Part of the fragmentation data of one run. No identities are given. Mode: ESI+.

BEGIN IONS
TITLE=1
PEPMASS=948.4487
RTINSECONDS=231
129.1005 6
133.0565 6
143.0769 7
143.1153 10
159.0744 7
171.1083 5
187.0682 8
199.0685 6
215.0954 6
215.1358 6
227.0623 48
228.0629 6
245.0717 25
258.1037 8
286.0955 11
288.1138 21
298.0953 9
301.1436 13
316.1068 100
317.1102 16
369.1330 7
373.1301 6
387.1422 79
388.1485 16
486.2069 10
520.1768 6
700.3187 8
815.3582 6
END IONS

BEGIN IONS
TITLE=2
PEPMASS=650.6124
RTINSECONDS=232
110.0689 22
126.0508 20
129.1002 74
136.0714 24
143.1152 92
147.1087 42
155.0786 21
167.0825 19
171.1093 75
171.1468 21
186.1163 23
197.1217 17
197.1595 22
199.1387 18
201.0905 19
215.1315 23
217.0764 17
217.1300 23
226.1180 31
226.1509 19
227.1074 18
244.1607 100
245.1661 27
247.1027 30
272.0808 20
357.2434 24
375.1588 17
519.2244 18
END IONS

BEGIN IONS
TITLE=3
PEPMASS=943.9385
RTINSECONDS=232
129.0997 17
133.0620 27
143.1149 11
159.0884 45
200.1026 11
227.0623 14
235.1111 13
241.0840 11
245.0706 38
258.1051 14
261.1371 13
288.1133 20
316.1078 100
317.1129 23
341.1566 13
355.1191 13
387.1441 57
486.2113 12
707.8169 12
713.8260 15
778.3531 24
778.8640 13
779.3581 11
800.3858 11
813.8732 30
814.3695 25
870.4138 17
943.9382 27
END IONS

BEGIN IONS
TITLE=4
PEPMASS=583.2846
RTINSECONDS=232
102.0528 45
110.0694 28
129.0636 36
129.1005 99
130.0483 59
130.1049 24
136.0734 44
148.0568 58
155.1125 19
157.1308 28
159.0895 31
173.0861 31
183.1445 18
186.1191 25
188.0958 30
201.0831 20
209.0974 25
216.0945 100
217.0970 31
226.1139 25
228.1658 22
238.1182 23
261.1377 25
315.1591 22
489.7619 20
514.2869 18
525.2988 18
583.2797 38
END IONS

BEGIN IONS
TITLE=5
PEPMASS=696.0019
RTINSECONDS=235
101.0683 7
110.0709 36
120.0820 15
129.1022 23
136.0754 15
166.0604 21
195.0884 20
196.0941 7
207.1227 12
213.0964 31
225.0977 10
235.0807 9
235.1177 33
237.1223 100
238.1263 14
244.1281 10
265.1181 30
270.1186 27
283.1395 13
285.1321 10
398.2131 16
399.2053 8
400.1601 9
412.1852 9
497.2118 18
497.2792 9
513.2445 8
558.9402 9
END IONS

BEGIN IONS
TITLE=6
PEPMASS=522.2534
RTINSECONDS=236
110.0710 100
120.0805 42
129.1024 21
136.0753 58
159.1105 10
162.1000 20
166.0609 21
167.0908 20
187.1064 13
192.0998 12
195.0868 25
201.1214 12
207.1234 17
212.1195 9
213.0954 39
227.0969 9
235.0812 16
235.1172 27
237.1228 79
238.1251 12
257.1407 17
265.1223 11
270.1187 18
283.1424 9
285.1329 13
370.1905 9
398.2119 13
400.1629 13
END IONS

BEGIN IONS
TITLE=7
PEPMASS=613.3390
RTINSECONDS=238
101.0710 2
120.0801 2
129.1021 3
136.0748 2
141.0631 2
156.0790 1
157.0972 1
167.0811 2
171.1141 2
173.1259 1
185.0909 5
195.0806 1
197.1292 1
199.1089 2
201.1233 5
226.1520 2
229.1179 3
280.1628 4
298.1749 4
300.1538 1
326.1769 1
369.2061 1
387.2219 9
388.2217 2
413.1623 1
457.2081 1
508.2758 1
613.3395 100
END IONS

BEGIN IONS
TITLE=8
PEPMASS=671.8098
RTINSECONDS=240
110.0711 100
116.0708 24
120.0802 25
129.1024 60
136.0772 26
147.0746 56
169.1336 28
183.0768 25
185.0927 25
187.0721 26
207.1269 33
213.0838 25
218.1132 27
235.1175 47
241.1398 24
243.1359 28
244.1246 29
245.1262 48
257.1337 26
286.1353 27
326.1756 25
397.6878 24
419.1895 27
432.1997 26
441.6964 25
499.2269 25
549.7529 37
598.7742 24
END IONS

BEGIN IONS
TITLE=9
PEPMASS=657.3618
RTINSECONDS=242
129.1041 2
133.0851 2
134.0872 1
157.0620 1
159.1139 1
171.0777 1
187.1454 2
195.0792 2
195.1111 1
197.1250 1
199.1116 2
208.1058 1
211.1460 1
244.1288 1
256.1552 1
284.1503 1
286.1518 1
289.0885 1
301.1149 1
341.1485 2
357.1918 1
359.1593 1
412.1866 1
439.1187 1
444.2166 1
633.3039 1
645.7755 1
657.3648 100
END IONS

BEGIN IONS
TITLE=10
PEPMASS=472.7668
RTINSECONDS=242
110.0700 34
115.0838 18
120.0801 61
121.0823 20
129.1020 39
136.0744 26
143.1161 20
145.0950 19
147.1148 22
152.0567 20
158.0918 18
169.1323 60
173.1288 22
187.1093 19
191.1134 21
201.1242 41
211.1045 18
212.1060 19
213.0837 21
231.1171 21
232.1417 27
258.1250 18
330.1277 17
330.1529 19
394.2143 19
428.2579 100
429.2644 19
430.2636 21
END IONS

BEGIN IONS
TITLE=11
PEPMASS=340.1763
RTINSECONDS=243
108.0499 38
111.0415 44
122.0645 45
136.9357 40
164.9841 39
168.9989 41
174.0701 40
177.1109 100
189.0392 40
190.0492 38
211.0785 40
218.0928 45
230.0833 50
235.1097 59
237.0734 49
242.1101 42
253.1765 41
259.1127 42
264.1800 50
268.0907 44
270.0960 45
273.0934 41
277.0948 73
278.0993 41
322.1192 46
337.6721 50
338.1685 49
340.1754 46
END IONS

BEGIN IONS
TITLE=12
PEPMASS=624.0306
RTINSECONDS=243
477.9882 5
540.0042 12
622.0287 100
END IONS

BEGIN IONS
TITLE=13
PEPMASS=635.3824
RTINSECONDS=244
120.0819 37
129.1024 41
133.0854 100
136.0735 33
141.1021 23
144.0600 18
155.0830 19
159.0953 18
168.0801 20
173.0932 28
177.1112 34
189.0689 21
200.1007 20
201.1156 18
209.0968 20
212.0991 20
215.1356 40
221.1386 20
226.1145 18
229.1153 26
230.1148 20
240.1397 20
241.1429 20
284.1201 20
325.1933 18
329.1382 19
427.2531 23
633.8489 19
END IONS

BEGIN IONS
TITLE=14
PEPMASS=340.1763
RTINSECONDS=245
102.0526 76
111.0918 84
120.0778 72
130.0441 78
162.9478 87
168.0492 96
176.9615 79
178.1030 93
181.0118 80
186.9104 77
189.0415 73
199.0553 76
201.0720 88
201.1199 78
204.0907 76
207.0518 100
210.0400 83
210.0919 98
277.8739 71
283.0770 84
286.1353 91
294.3642 82
299.1169 78
319.1861 72
321.1209 74
333.2045 93
337.6841 89
338.3402 74
END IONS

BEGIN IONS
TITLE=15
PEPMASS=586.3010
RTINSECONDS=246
110.0699 23
116.0677 17
120.0803 100
129.1017 84
136.0753 42
146.0636 18
147.0781 18
156.0768 98
173.0935 20
173.1273 31
175.0681 18
181.0957 19
185.0896 17
187.1032 22
195.0863 21
213.0853 20
219.1499 22
226.1529 20
244.1297 20
267.1091 35
284.1246 41
285.1178 32
286.1425 26
288.1527 20
373.1318 17
472.2739 20
528.2714 25
558.0150 20
END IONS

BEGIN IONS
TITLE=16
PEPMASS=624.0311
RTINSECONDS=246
477.9874 5
540.0043 12
622.0284 100
END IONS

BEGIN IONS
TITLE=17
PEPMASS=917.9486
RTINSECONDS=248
110.0702 18
120.0805 27
129.1010 18
166.0598 18
207.1236 32
235.1193 44
237.1225 72
238.1232 20
246.1805 21
265.1171 100
374.2372 11
382.1854 15
412.1856 13
445.2765 13
589.3282 24
589.7710 11
663.3292 27
663.8282 15
711.8611 57
712.3619 53
712.8570 25
785.3929 15
785.8972 14
786.3899 18
813.4145 16
844.3931 12
844.8843 12
917.9504 94
END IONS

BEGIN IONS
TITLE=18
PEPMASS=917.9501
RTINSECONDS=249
120.0817 19
129.1024 12
136.0759 13
147.1095 13
207.1222 24
235.1172 43
237.1214 69
246.1812 11
265.1170 56
266.1187 10
374.2422 10
382.1846 17
412.1885 30
413.1866 10
445.2739 10
589.2781 10
589.3227 12
646.2976 14
663.3192 12
711.8564 50
712.3541 40
712.8575 15
713.3494 16
726.3931 10
785.3883 17
785.8899 12
794.8464 11
917.9513 100
END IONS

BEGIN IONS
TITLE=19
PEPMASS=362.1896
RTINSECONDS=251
98.9817 51
110.0715 49
110.8950 41
113.8979 41
133.0856 100
139.0864 36
142.0346 36
147.1108 66
155.0198 38
155.0446 38
155.1237 52
156.0885 39
171.1505 40
174.0715 41
178.1377 36
184.1030 38
217.1048 35
220.1261 37
223.1534 50
227.0362 38
283.1240 38
283.1742 36
284.1451 43
289.0953 39
337.2086 37
337.6644 37
339.1417 36
343.1288 45
END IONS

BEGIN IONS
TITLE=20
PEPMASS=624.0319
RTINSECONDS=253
477.9885 4
540.0049 11
622.0291 100
END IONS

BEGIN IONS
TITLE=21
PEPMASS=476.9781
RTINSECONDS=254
110.0693 91
120.0787 52
121.0815 16
129.1003 56
136.0728 100
137.0757 14
162.0992 10
166.0581 28
167.0600 14
174.0878 13
191.0848 12
200.0990 14
201.1181 17
207.1188 25
218.1449 29
225.0964 10
235.1129 56
237.1186 69
238.1179 14
257.1330 18
283.1375 12
285.1307 12
355.1657 11
369.1601 10
397.6719 15
400.1525 16
432.1816 10
441.1870 12
END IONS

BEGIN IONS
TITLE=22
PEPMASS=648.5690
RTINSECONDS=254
110.0730 26
120.0801 46
129.1000 58
130.1009 20
136.0731 45
147.0711 26
155.0798 21
157.1299 100
159.0877 27
173.1254 24
183.1446 29
185.1249 82
187.0693 21
188.0675 35
201.0933 22
201.1161 52
207.1192 21
226.1495 26
227.1039 25
237.1170 21
242.1808 20
284.1194 25
312.1482 20
341.1774 22
347.1811 23
440.2029 25
445.1884 22
567.2397 36
END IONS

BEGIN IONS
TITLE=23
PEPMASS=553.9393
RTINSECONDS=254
102.0532 27
110.0706 93
120.0632 60
120.0784 100
129.0994 67
136.0731 33
141.1005 29
143.1155 28
155.0769 30
157.0577 69
166.0573 37
174.0510 29
175.0666 32
185.0845 30
187.1040 45
201.1181 70
203.0612 40
209.0995 30
213.0848 56
215.1313 32
226.1495 38
227.1002 37
231.1405 29
259.1430 29
260.0815 50
266.1055 31
281.1894 33
312.1484 60
END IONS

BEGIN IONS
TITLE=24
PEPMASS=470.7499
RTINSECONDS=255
110.0694 53
120.0795 100
127.0827 14
129.0993 28
130.1007 15
136.0734 29
141.1026 20
143.0804 19
143.1145 14
167.1200 18
181.0947 21
187.1038 15
187.1349 14
197.1241 13
199.1018 21
200.1339 12
201.1185 23
207.1055 13
233.1632 28
235.1096 14
248.1569 20
280.1235 14
282.1929 12
287.1534 12
292.1229 12
310.1566 13
313.0244 14
359.1973 17
END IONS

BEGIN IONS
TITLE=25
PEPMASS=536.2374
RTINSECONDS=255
110.0692 76
120.0784 26
129.0991 7
130.0467 17
136.0729 55
137.0757 8
147.0730 20
166.0581 19
174.0870 9
192.0978 15
193.0957 6
195.0829 12
207.1196 13
212.1124 6
218.1082 7
225.0929 10
235.1137 30
237.1181 100
238.1201 16
257.1343 10
265.1114 9
282.1141 9
283.1371 8
285.1262 14
382.1425 8
382.1812 10
397.6740 8
400.1534 11
END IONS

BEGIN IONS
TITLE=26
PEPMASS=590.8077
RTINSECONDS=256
110.0691 64
127.0851 28
129.0989 32
136.0767 37
143.1154 78
156.0708 35
169.1288 34
171.1101 77
187.0668 83
187.1382 34
197.1215 27
209.0975 78
209.1334 28
216.0938 25
237.1259 26
244.1612 27
255.1387 100
256.1409 30
258.1027 49
285.1465 27
286.1325 80
287.1288 48
311.1598 23
326.1723 59
341.1359 25
371.1792 27
425.2350 29
496.2761 28
END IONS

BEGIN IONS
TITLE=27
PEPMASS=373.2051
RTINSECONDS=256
102.0629 28
120.0590 33
121.0836 30
133.0852 100
136.0624 44
144.0732 28
159.0935 32
168.0489 31
177.1079 65
188.0981 32
190.0398 29
200.1382 48
202.1183 39
202.1381 30
225.1462 32
254.9229 45
259.0729 28
281.1324 31
300.0165 43
304.1311 38
309.9617 29
323.1453 30
END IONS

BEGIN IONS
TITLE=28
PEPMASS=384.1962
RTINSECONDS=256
110.0697 15
139.0487 11
166.0808 11
167.0814 10
174.0697 13
177.1096 17
183.1444 30
196.0836 16
205.0573 10
205.1247 23
207.9788 11
218.1005 10
221.1310 10
223.1553 12
227.1005 10
233.0638 11
284.1391 15
288.1432 11
292.1024 10
295.1577 10
330.0748 11
331.1758 10
331.2104 15
339.6885 10
366.1024 10
381.1873 20
381.6869 13
384.1955 100
END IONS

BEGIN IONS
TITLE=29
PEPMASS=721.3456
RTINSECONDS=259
102.0540 26
110.0704 65
120.0799 100
126.0530 29
129.1017 34
173.1283 24
183.1093 28
183.1505 24
197.1270 37
199.1083 27
201.1197 22
207.1231 20
211.1445 22
213.0925 21
216.1056 20
223.1059 23
226.1290 23
229.1193 20
229.1514 23
240.1360 20
242.1876 27
296.1680 20
325.1898 34
379.1756 20
462.7206 26
590.2715 20
599.2791 22
685.3210 20
END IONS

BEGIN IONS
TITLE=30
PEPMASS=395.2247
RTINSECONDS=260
89.0590 28
102.0677 51
110.0713 50
116.0677 20
120.0790 21
129.1006 28
133.0842 100
139.0677 17
143.0813 75
144.0792 24
175.0971 19
177.1111 83
186.1035 24
191.0915 23
212.1030 22
217.1022 22
221.1348 29
223.1582 18
226.1537 37
235.1064 20
238.1459 21
261.1349 21
263.0967 29
283.1822 19
311.1666 32
347.1570 39
375.1970 21
380.1862 23
END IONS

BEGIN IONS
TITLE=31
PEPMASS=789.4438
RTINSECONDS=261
110.0712 1
120.0782 1
129.1012 5
133.0870 2
134.0940 2
136.0745 2
155.0766 1
169.0938 1
171.1089 2
181.1000 2
183.1459 2
185.0563 2
189.0881 1
197.1333 2
199.1077 2
201.1242 3
229.1149 1
247.0654 1
259.0891 1
332.1196 1
388.1421 1
399.1867 2
581.1163 1
595.3282 1
607.3198 1
646.3010 2
768.4470 1
789.4445 100
END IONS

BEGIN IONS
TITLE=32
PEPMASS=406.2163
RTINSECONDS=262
103.0550 7
110.0713 14
125.1095 6
129.1000 8
133.0845 13
134.0873 8
141.0649 10
145.0183 7
152.0236 6
155.0803 11
157.0984 9
166.0880 12
173.0854 7
177.1101 10
188.1026 7
189.0389 7
219.1478 7
226.0458 6
233.0677 9
250.0047 7
277.0947 7
321.1173 8
337.2064 9
358.1798 7
398.6787 7
403.7086 12
404.2067 9
406.2160 100
END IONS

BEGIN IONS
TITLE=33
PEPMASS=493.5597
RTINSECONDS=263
110.0718 96
120.0818 65
121.0833 18
129.1014 72
136.0754 100
166.0593 24
173.1285 26
174.0943 38
187.1117 27
195.0896 27
197.1028 25
207.1227 20
217.1013 18
219.1134 27
225.0948 31
225.1382 21
226.1539 19
235.1155 42
237.1235 76
245.1257 21
265.1209 24
283.1419 21
285.1323 27
355.1690 23
369.1715 18
382.1815 18
400.1611 21
485.2559 19
END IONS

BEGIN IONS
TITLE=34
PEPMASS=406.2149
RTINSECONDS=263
60.8864 11
110.0729 35
117.0914 11
120.0781 28
132.0557 11
133.0856 30
136.0737 31
136.0945 12
138.0428 11
144.0831 15
148.1178 11
156.0771 12
166.0626 20
173.1274 19
174.0723 11
177.1139 21
209.1110 11
238.1248 16
247.0965 11
259.0986 14
303.1427 17
359.2398 11
363.1747 12
373.1750 12
399.1909 16
403.7091 11
404.2162 11
406.2151 100
END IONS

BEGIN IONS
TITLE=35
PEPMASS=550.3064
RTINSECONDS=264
104.0523 31
110.0708 51
120.0798 51
129.1009 100
136.0771 34
141.0649 39
143.0833 49
149.0215 26
159.0944 38
171.1114 28
173.1273 57
177.1100 31
185.0896 59
186.1204 28
187.1051 34
187.1459 48
191.0832 69
199.1059 38
201.1213 45
213.0863 64
224.1540 28
226.1569 34
227.1053 28
228.1339 30
243.1463 28
251.1489 32
331.1251 33
412.2292 29
END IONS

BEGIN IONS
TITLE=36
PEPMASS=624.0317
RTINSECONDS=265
477.9884 4
540.0038 13
558.0151 4
622.0290 100
END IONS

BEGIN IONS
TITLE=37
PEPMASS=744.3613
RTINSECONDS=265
129.1011 40
145.0623 17
169.1321 28
173.1263 26
183.1529 15
186.1247 20
189.0864 16
201.1224 17
212.1049 23
226.1583 15
227.1029 19
247.0731 18
247.1113 56
248.1137 15
260.0845 47
283.1738 100
331.1201 37
346.1429 23
384.1521 16
399.1813 17
402.1591 76
403.1619 16
487.2476 17
515.2391 18
529.2764 53
530.2802 23
614.3165 17
628.3359 15
END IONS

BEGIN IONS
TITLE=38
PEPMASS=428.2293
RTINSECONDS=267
110.0676 3
120.0820 3
129.1043 4
133.0847 3
144.0769 6
177.1093 9
178.1124 3
187.1068 3
209.1364 2
213.1135 2
221.1373 3
223.1586 3
230.1073 2
233.0644 3
240.1130 3
261.1281 3
277.0986 4
305.1564 3
321.1233 4
331.1767 3
410.1468 2
425.2234 5
425.7222 4
426.2245 4
426.7156 3
428.2283 100
END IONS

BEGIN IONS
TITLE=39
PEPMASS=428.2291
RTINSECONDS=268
97.0237 5
110.0706 8
115.0740 5
120.0812 13
129.1023 10
133.0849 14
136.0810 5
138.0646 5
167.0689 5
177.1102 6
185.1671 5
207.0510 6
215.1408 5
219.0972 5
235.1190 10
257.1371 5
268.1329 8
277.0955 7
299.1237 5
319.0689 5
345.1492 5
365.1550 6
373.2018 5
403.7032 6
425.2178 9
425.7263 6
426.2230 8
428.2290 100
END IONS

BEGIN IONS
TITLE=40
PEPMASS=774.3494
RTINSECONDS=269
120.0800 20
158.0442 17
187.1073 19
203.0652 14
203.1360 14
211.1418 13
213.0884 12
226.1564 10
227.0979 12
229.1187 10
230.1130 10
231.0606 27
271.1031 11
273.0676 16
286.1777 10
332.1531 10
342.0943 10
344.1508 13
352.0703 10
360.1031 10
388.0959 100
473.1861 22
501.1785 39
502.1852 20
572.2161 33
573.2175 13
622.0233 11
713.9186 11
END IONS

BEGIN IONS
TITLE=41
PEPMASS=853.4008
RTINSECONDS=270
110.0712 22
120.0800 22
166.0601 12
200.1020 10
207.1232 11
228.1324 25
229.1194 12
235.1180 26
237.1226 100
238.1254 18
246.1434 19
265.1162 88
266.1214 14
382.1848 10
412.1848 13
489.7208 8
497.2134 11
510.2334 8
598.2881 13
599.2888 28
599.7864 10
639.3046 8
647.8132 17
648.3127 20
721.3452 12
721.8411 16
794.8585 11
853.4020 58
END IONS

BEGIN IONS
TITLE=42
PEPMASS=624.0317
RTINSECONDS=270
477.9876 5
540.0043 11
558.0154 4
622.0289 100
END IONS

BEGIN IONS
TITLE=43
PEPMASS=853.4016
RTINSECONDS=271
110.0698 24
120.0798 23
166.0610 7
200.1013 13
207.1230 13
228.1332 15
229.1169 13
235.1177 29
237.1225 100
238.1263 13
246.1425 8
265.1174 71
266.1185 13
412.1848 20
497.2137 10
525.2470 7
589.2707 9
589.7711 11
598.2900 11
599.2858 8
600.2850 7
647.8120 23
648.3115 18
648.8143 7
721.3448 8
721.8408 12
730.8323 7
853.4001 38
END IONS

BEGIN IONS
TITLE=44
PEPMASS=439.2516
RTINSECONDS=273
102.0667 14
110.0717 31
120.0798 33
125.0695 12
129.1012 12
133.0854 100
136.0744 23
137.0776 13
144.0750 21
162.0985 11
167.0943 10
175.0951 13
177.1093 53
186.9539 10
209.1025 18
219.1214 18
221.1383 14
234.1240 9
235.1191 17
237.1231 13
238.1162 10
254.1506 9
283.1362 11
298.1380 16
330.1253 12
331.1690 9
419.2209 11
436.1049 14
END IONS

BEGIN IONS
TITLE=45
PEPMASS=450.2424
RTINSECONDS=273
102.0667 5
110.0714 13
120.0793 24
129.1026 11
133.0857 11
136.0596 6
141.1012 4
143.0786 5
155.1184 5
163.0240 5
177.1112 14
183.1467 4
185.0516 6
185.0948 4
189.0407 5
213.0944 8
219.1113 6
227.1709 4
229.1164 5
233.0692 5
258.1473 4
262.1274 4
313.2068 5
344.1319 5
447.2343 18
447.7374 14
448.2367 6
450.2424 100
END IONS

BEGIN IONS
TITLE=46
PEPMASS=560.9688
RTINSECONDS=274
110.0717 11
129.1020 10
132.0822 8
144.0794 6
146.0597 27
147.0627 5
159.0900 14
160.0926 8
166.0599 23
171.1112 6
183.1103 6
188.0700 100
189.0736 11
199.1072 7
201.1226 6
205.0964 24
209.1390 17
220.1075 14
223.1516 5
227.1016 9
237.1336 41
251.1513 10
350.2150 15
351.2217 5
352.1992 5
356.1468 8
451.2627 7
484.2366 5
END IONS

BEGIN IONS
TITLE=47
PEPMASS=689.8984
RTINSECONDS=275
110.0701 70
129.1025 44
136.0766 44
141.1010 30
169.0958 78
183.1106 47
183.1504 42
187.0659 45
187.1064 65
192.0764 33
199.1061 35
201.1217 46
211.1422 36
226.1530 33
229.1165 100
229.1509 28
247.1185 35
258.1090 28
268.1633 44
339.2339 35
373.1663 29
397.2172 49
456.2470 29
514.2813 75
544.2949 28
602.0220 32
622.0281 32
676.3503 34
END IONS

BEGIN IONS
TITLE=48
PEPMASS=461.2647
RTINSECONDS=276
102.0664 15
103.0530 7
111.0771 8
120.0796 17
124.0822 14
129.1039 6
131.0688 8
133.0856 100
134.0896 13
144.0770 16
155.0982 8
166.0867 7
175.0958 7
177.1123 67
178.1126 13
199.0963 8
221.1393 24
243.1190 6
265.1626 6
287.1422 14
349.1811 8
375.1981 10
391.1932 7
393.2112 10
419.2172 7
437.2255 7
446.2223 6
446.7165 8
END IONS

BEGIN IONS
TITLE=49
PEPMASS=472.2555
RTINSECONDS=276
120.0835 1
129.1020 2
133.0861 7
144.0769 4
163.0280 1
177.1112 10
188.1006 2
196.0865 3
218.0992 2
221.1396 3
222.1359 2
233.0681 3
277.0923 2
283.1732 2
287.1448 2
308.1667 2
321.1288 2
331.1673 2
391.1893 2
409.1685 2
435.2192 2
469.2466 12
469.7472 6
470.2465 2
470.7462 2
472.2552 100
END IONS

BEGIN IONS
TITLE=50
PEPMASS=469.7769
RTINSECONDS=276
102.0658 16
131.0694 11
133.0856 100
133.1119 11
136.0758 12
144.0760 36
155.0978 16
166.0889 23
174.0709 14
177.1117 95
178.1140 14
188.1031 9
221.1377 42
222.1394 11
233.0694 34
240.1117 14
251.0781 12
262.1265 14
277.0941 23
284.1359 11
309.1913 10
321.1226 13
375.1966 9
435.2228 11
447.2351 12
447.7343 12
448.2391 12
463.2451 11
END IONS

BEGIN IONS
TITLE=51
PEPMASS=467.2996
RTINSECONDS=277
102.0684 13
110.0710 22
110.0926 11
124.0789 20
131.0695 12
133.0855 100
144.0748 33
145.0179 12
146.0950 10
155.0993 27
166.0878 18
175.0950 17
177.1113 66
189.0442 17
196.0867 10
218.0960 11
221.1367 13
233.0692 11
240.1114 11
251.0786 14
262.1220 10
277.0909 18
283.1762 10
284.1330 10
305.1599 9
437.2434 13
447.2347 13
453.1945 10
END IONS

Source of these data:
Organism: Homo sapiens
Instrument: maXis
Study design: Human gastrointestinal mucosal biopsies and stool were profiled by untargeted LC-MS metabolomics. Aqueous and organic extraction fractions were measured separately.
Preparation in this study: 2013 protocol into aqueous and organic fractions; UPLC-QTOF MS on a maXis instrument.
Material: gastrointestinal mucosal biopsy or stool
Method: aqueous extract, maXis
Project: Human dataset
Accession: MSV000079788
